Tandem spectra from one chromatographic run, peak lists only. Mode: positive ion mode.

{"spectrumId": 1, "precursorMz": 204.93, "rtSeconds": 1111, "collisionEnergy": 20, "mz_array": [120.97], "intensity_array": [100]}

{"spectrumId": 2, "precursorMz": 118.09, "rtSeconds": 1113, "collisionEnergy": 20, "mz_array": [118.09], "intensity_array": [100]}

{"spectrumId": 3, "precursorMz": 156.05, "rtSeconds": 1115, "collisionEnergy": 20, "mz_array": [98.98], "intensity_array": [100]}

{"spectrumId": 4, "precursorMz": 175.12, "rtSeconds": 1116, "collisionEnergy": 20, "mz_array": [70.07, 118.09], "intensity_array": [89, 100]}

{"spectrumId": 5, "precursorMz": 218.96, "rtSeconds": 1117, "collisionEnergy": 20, "mz_array": [98.98, 116.99, 136.95], "intensity_array": [36, 20, 100]}

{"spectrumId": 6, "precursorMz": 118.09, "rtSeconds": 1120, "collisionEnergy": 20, "mz_array": [118.09], "intensity_array": [100]}

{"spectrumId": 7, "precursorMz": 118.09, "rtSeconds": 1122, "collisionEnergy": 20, "mz_array": [118.09], "intensity_array": [100]}

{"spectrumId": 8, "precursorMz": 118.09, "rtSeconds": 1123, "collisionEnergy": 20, "mz_array": [118.09], "intensity_array": [100]}

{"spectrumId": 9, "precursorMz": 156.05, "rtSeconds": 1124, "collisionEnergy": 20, "mz_array": [98.98], "intensity_array": [100]}

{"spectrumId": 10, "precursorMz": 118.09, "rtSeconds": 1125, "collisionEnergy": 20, "mz_array": [118.09], "intensity_array": [100]}

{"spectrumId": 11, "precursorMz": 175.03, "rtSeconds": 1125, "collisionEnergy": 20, "mz_array": [70.07], "intensity_array": [100]}

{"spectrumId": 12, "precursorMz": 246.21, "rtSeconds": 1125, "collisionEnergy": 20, "mz_array": [246.21], "intensity_array": [100]}

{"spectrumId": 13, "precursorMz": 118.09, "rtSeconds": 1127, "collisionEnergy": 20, "mz_array": [118.09], "intensity_array": [100]}

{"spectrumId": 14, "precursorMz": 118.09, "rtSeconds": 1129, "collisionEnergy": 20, "mz_array": [118.09], "intensity_array": [100]}

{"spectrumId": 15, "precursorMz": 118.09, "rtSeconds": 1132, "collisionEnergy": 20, "mz_array": [118.09], "intensity_array": [100]}

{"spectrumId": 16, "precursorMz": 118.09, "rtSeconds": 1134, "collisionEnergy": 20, "mz_array": [118.09], "intensity_array": [100]}

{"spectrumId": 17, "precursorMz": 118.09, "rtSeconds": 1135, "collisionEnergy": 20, "mz_array": [118.09], "intensity_array": [100]}

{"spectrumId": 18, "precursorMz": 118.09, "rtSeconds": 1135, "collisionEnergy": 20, "mz_array": [118.09], "intensity_array": [100]}

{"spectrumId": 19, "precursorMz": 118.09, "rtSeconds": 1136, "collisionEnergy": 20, "mz_array": [118.09], "intensity_array": [100]}

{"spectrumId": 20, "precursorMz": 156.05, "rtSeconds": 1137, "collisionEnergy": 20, "mz_array": [98.98], "intensity_array": [100]}

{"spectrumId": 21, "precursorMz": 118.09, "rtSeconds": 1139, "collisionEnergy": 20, "mz_array": [118.09], "intensity_array": [100]}

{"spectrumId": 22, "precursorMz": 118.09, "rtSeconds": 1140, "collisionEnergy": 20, "mz_array": [118.09], "intensity_array": [100]}

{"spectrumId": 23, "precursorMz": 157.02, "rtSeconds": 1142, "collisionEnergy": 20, "mz_array": [98.98], "intensity_array": [100]}

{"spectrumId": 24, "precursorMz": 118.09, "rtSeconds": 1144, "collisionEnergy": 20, "mz_array": [118.09], "intensity_array": [100]}

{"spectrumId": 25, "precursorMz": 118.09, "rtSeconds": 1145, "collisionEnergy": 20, "mz_array": [118.09], "intensity_array": [100]}

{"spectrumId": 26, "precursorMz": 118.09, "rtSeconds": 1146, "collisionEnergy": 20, "mz_array": [118.09], "intensity_array": [100]}

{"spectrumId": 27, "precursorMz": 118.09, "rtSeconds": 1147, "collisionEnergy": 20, "mz_array": [118.09], "intensity_array": [100]}

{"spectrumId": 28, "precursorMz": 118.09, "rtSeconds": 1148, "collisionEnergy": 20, "mz_array": [118.09], "intensity_array": [100]}

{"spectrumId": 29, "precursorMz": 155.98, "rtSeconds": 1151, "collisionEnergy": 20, "mz_array": [98.98], "intensity_array": [100]}

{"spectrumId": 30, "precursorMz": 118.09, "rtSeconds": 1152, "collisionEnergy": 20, "mz_array": [118.09], "intensity_array": [100]}

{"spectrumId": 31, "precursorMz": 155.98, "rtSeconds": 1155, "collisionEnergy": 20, "mz_array": [98.98], "intensity_array": [100]}

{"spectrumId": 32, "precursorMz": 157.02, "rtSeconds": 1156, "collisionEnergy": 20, "mz_array": [98.98], "intensity_array": [100]}

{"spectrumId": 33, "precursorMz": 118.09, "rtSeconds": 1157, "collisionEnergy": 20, "mz_array": [118.09], "intensity_array": [100]}

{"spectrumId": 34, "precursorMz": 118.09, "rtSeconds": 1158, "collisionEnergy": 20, "mz_array": [118.09], "intensity_array": [100]}

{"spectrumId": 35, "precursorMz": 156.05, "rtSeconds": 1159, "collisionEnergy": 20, "mz_array": [98.98], "intensity_array": [100]}

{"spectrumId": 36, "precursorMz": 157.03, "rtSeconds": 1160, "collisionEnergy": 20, "mz_array": [98.98], "intensity_array": [100]}

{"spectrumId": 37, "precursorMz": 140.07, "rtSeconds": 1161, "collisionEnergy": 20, "mz_array": [83.03], "intensity_array": [100]}

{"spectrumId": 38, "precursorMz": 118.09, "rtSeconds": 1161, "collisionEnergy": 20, "mz_array": [118.09], "intensity_array": [100]}

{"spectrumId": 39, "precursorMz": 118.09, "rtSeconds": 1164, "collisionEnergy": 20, "mz_array": [118.09], "intensity_array": [100]}

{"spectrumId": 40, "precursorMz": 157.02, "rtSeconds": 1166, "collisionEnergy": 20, "mz_array": [98.98], "intensity_array": [100]}

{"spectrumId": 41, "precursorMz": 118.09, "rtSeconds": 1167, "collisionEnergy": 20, "mz_array": [118.09], "intensity_array": [100]}

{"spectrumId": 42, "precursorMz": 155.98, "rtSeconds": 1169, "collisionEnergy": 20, "mz_array": [98.98], "intensity_array": [100]}

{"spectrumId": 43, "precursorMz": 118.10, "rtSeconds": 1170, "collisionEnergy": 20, "mz_array": [118.09], "intensity_array": [100]}

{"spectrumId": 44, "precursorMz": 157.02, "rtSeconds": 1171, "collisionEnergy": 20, "mz_array": [98.98], "intensity_array": [100]}

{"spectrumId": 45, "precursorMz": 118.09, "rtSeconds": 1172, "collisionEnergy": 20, "mz_array": [118.09], "intensity_array": [100]}

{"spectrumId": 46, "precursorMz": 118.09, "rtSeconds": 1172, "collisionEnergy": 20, "mz_array": [118.09], "intensity_array": [100]}

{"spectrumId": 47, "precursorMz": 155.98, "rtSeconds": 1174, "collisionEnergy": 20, "mz_array": [98.98], "intensity_array": [100]}

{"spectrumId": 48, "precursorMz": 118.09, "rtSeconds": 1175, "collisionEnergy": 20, "mz_array": [118.09], "intensity_array": [100]}

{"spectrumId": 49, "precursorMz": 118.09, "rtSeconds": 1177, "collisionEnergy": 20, "mz_array": [118.09], "intensity_array": [100]}

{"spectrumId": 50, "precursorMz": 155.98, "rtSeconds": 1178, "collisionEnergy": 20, "mz_array": [98.98], "intensity_array": [100]}

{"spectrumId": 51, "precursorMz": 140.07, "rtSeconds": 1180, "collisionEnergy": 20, "mz_array": [83.02], "intensity_array": [100]}

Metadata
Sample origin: Homo sapiens
MS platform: Bruker Impact II QqTOF
Preparation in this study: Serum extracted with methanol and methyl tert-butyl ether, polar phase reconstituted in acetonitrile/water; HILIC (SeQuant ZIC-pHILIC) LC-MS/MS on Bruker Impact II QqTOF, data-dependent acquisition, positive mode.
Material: serum
Clinical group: compensated NAFLD-related cirrhosis
Method: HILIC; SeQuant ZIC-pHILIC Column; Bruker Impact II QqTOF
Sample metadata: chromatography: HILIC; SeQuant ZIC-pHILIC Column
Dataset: Cirrhosis-related metabolomics study
Repository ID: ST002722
